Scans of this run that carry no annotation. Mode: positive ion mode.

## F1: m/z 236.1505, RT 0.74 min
86.992 98
96.016 104
97.012 89
115.022 99
119.019 149
120.001 93
127.007 100
129.007 139
132.007 147
133.014 98
133.999 89
144.103 221
152.021 127
152.886 87
162.995 191
171.015 140
215.002 105
236.150 999

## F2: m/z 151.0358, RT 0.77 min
82.014 371
84.012 55
86.992 999
87.995 99
88.990 121
96.988 175
100.025 246
101.025 87
105.003 763
106.004 127
110.009 510
111.010 66
118.035 146
123.014 250
128.019 654
129.021 92
130.016 52
146.030 199

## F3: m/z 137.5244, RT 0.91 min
82.014 89
82.041 83
92.024 76
93.006 49
94.041 88
100.024 82
110.034 740
111.043 62
119.035 999
120.019 152
120.037 111

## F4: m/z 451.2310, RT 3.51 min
110.071 306
138.068 35
166.062 47
176.083 261
181.108 43
204.077 69
221.104 994
222.107 119
249.100 999
250.100 147
251.108 35
259.120 100
284.115 34
292.142 66
320.135 220
321.139 68
433.226 34
451.229 167

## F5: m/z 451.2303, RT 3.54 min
110.071 242
176.085 119
177.082 48
204.078 58
209.107 72
221.104 999
222.106 133
231.087 60
249.099 806
250.104 153
292.143 63
320.140 152
451.228 119

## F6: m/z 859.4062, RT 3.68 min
200.104 472
226.120 421
240.099 938
311.136 935
328.163 634
354.178 594
355.180 146
365.158 207
425.218 161
439.193 484
502.242 253
536.259 152
553.272 442
640.311 583
640.816 365
641.316 210
727.352 999
728.353 424

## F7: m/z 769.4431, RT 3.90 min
136.074 51
183.148 77
185.091 131
211.144 66
212.147 46
282.146 57
293.115 80
308.202 118
395.234 80
401.242 100
409.246 60
498.291 999
499.296 256
579.354 107
580.345 58
585.324 147
680.396 122
769.440 216

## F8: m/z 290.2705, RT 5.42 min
88.077 217
118.087 43
122.082 51
242.250 999
243.253 135
290.269 419

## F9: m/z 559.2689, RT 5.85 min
142.938 173
556.266 43
559.267 999

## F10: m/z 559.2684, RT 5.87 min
142.937 165
556.275 32
557.284 24
559.268 999

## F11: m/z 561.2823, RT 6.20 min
142.938 136
144.936 8
160.948 10
438.194 9
561.283 999

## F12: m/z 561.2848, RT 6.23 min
142.939 143
438.212 9
561.283 999

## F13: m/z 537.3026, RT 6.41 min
535.288 105
537.303 999

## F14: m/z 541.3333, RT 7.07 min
200.952 91
541.334 999

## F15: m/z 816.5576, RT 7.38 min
184.075 81
226.952 28
512.320 23
798.551 30
799.565 24
816.560 999

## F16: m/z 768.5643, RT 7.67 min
184.075 56
474.383 22
750.554 63
751.549 31
768.563 999

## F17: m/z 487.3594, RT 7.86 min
97.065 39
485.113 108
487.361 999

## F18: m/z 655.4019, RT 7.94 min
109.100 48
200.952 56
347.093 82
371.165 45
399.166 174
497.312 80
653.199 93
655.403 999

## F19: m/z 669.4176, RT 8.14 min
173.118 19
200.951 32
395.267 25
413.179 164
414.186 35
497.306 83
498.316 31
669.419 999

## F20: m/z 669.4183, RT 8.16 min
200.952 52
413.181 130
414.185 37
497.308 68
622.023 46
669.420 999

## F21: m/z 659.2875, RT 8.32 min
200.952 37
215.142 35
453.248 35
656.497 30
657.370 39
659.287 999

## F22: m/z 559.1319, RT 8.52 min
184.891 79
223.065 47
226.952 74
559.130 999

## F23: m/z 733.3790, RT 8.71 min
184.074 517
195.100 41
269.137 164
313.277 32
353.267 37
495.157 46
507.367 999
508.370 316
730.555 68
733.378 165

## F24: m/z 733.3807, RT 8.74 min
184.074 512
184.888 38
195.102 67
269.135 74
313.273 61
495.154 47
507.366 999
508.368 350
509.374 52
730.554 49
731.566 42
733.381 153

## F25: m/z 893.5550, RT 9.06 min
446.714 22
539.244 999
540.244 392
541.248 78
546.640 22
570.265 33
571.260 22
583.231 49
584.236 28
614.250 62
615.255 208
616.263 94
617.272 35
893.556 250

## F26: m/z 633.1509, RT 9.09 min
145.050 37
357.068 28
633.149 999

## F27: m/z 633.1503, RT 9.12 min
145.049 53
184.892 26
264.270 26
295.118 27
355.072 28
633.150 999

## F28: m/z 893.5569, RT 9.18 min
538.242 21
539.244 999
540.245 348
541.247 86
583.237 32
584.232 21
614.247 32
615.262 174
616.263 79
617.259 30
893.559 260

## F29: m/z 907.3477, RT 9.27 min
283.020 13
305.986 32
904.481 13
907.348 999

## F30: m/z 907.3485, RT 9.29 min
284.818 44
305.983 41
904.473 31
907.352 999

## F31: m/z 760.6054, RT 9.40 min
100.112 21
184.075 70
184.889 19
284.817 30
522.372 15
523.387 17
758.593 147
760.606 999

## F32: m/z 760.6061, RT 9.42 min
184.074 82
284.815 15
342.772 15
504.365 21
522.384 15
758.593 196
760.608 999

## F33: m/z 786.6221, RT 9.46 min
184.074 555
185.077 99
186.078 17
282.820 18
284.815 127
302.827 22
342.770 19
482.391 30
500.384 18
522.389 34
783.583 60
784.526 23
784.609 365
786.623 999

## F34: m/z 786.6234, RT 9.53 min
184.073 342
185.076 65
284.815 70
285.814 24
302.829 16
344.770 13
500.400 14
504.370 17
522.384 21
559.390 15
680.529 23
783.592 20
784.611 211
786.624 999

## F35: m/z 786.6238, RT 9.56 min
184.074 378
185.075 78
186.075 18
284.814 91
285.816 40
302.826 30
482.385 20
523.396 14
680.537 19
783.587 24
784.612 169
786.624 999

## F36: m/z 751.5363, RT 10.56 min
80.947 33
158.964 34
216.919 32
226.953 34
347.097 26
348.098 22
352.799 30
469.281 26
495.295 70
497.313 43
523.323 39
751.535 999

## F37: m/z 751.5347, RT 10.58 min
80.948 101
82.945 48
148.936 48
158.964 81
175.036 51
184.888 66
216.923 155
218.924 99
226.950 103
284.814 51
347.098 90
352.803 56
495.288 65
751.533 999

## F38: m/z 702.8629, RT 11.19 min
90.977 88
158.965 261
226.952 999
227.953 44
228.955 35
294.941 70
362.926 113
363.927 29
430.914 49

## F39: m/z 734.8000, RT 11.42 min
90.975 79
158.964 311
226.952 999
227.955 35
294.940 53
362.926 181
430.912 29
673.503 27
691.507 20

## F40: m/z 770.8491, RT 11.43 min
90.975 63
158.964 188
200.951 28
226.952 999
227.952 30
228.962 25
294.940 63
362.925 245
363.930 20
430.913 136
431.917 22

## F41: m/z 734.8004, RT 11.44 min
90.976 95
158.964 406
226.952 999
227.956 33
294.940 47
362.927 123
392.878 20
430.915 50
673.501 31
691.514 25

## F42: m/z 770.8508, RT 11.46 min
90.976 48
158.965 179
200.955 28
226.952 999
227.956 32
228.958 20
294.940 89
362.927 187
430.913 102

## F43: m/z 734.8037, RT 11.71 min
90.976 48
158.964 256
226.952 999
227.955 28
294.937 44
362.926 164
430.910 42
691.509 25

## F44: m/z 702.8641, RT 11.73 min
90.976 79
158.964 271
226.953 999
227.955 37
294.940 49
362.927 129
430.913 37

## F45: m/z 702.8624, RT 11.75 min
90.977 90
158.964 263
226.952 999
227.957 32
294.940 67
362.926 167
430.913 61

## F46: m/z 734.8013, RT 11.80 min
90.977 90
158.964 246
226.952 999
227.956 40
294.941 30
362.926 133
430.911 49
673.496 25
691.512 38

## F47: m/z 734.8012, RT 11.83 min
90.976 56
158.964 323
226.953 999
227.955 81
228.957 28
294.939 35
362.926 194
430.910 100
673.498 44
691.509 23

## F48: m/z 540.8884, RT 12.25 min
90.976 63
134.018 48
135.002 124
158.963 118
200.952 999
226.949 54
282.280 469
283.285 111
284.288 65
299.305 81
300.315 78
347.103 101

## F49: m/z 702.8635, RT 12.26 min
90.976 80
158.964 311
226.952 999
227.954 47
294.940 42
362.928 124
430.915 59

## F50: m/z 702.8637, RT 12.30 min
90.976 41
158.964 268
226.952 999
227.957 65
294.940 40
362.927 123
430.914 54

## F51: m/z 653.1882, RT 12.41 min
90.977 17
146.021 15
158.964 59
174.954 31
200.951 60
216.925 12
226.954 87
310.928 24
329.086 47
330.090 12
336.928 37
347.096 276
348.101 19
378.915 11
430.911 10
447.158 17
651.177 13
653.190 999

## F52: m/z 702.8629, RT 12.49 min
90.976 64
158.964 274
226.952 999
227.956 43
294.941 57
362.927 150
430.914 68

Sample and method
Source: Kyphosus vaigiensis
MS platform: maXis
Preparation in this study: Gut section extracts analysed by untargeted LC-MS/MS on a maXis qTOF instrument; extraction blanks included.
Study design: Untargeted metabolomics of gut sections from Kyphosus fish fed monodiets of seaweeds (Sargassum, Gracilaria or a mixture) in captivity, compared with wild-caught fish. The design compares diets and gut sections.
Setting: farmed
Treatment: Sargassum diet
Material: stomach
Study: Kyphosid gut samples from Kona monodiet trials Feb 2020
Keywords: fish, seaweed, digestion, metabolomics
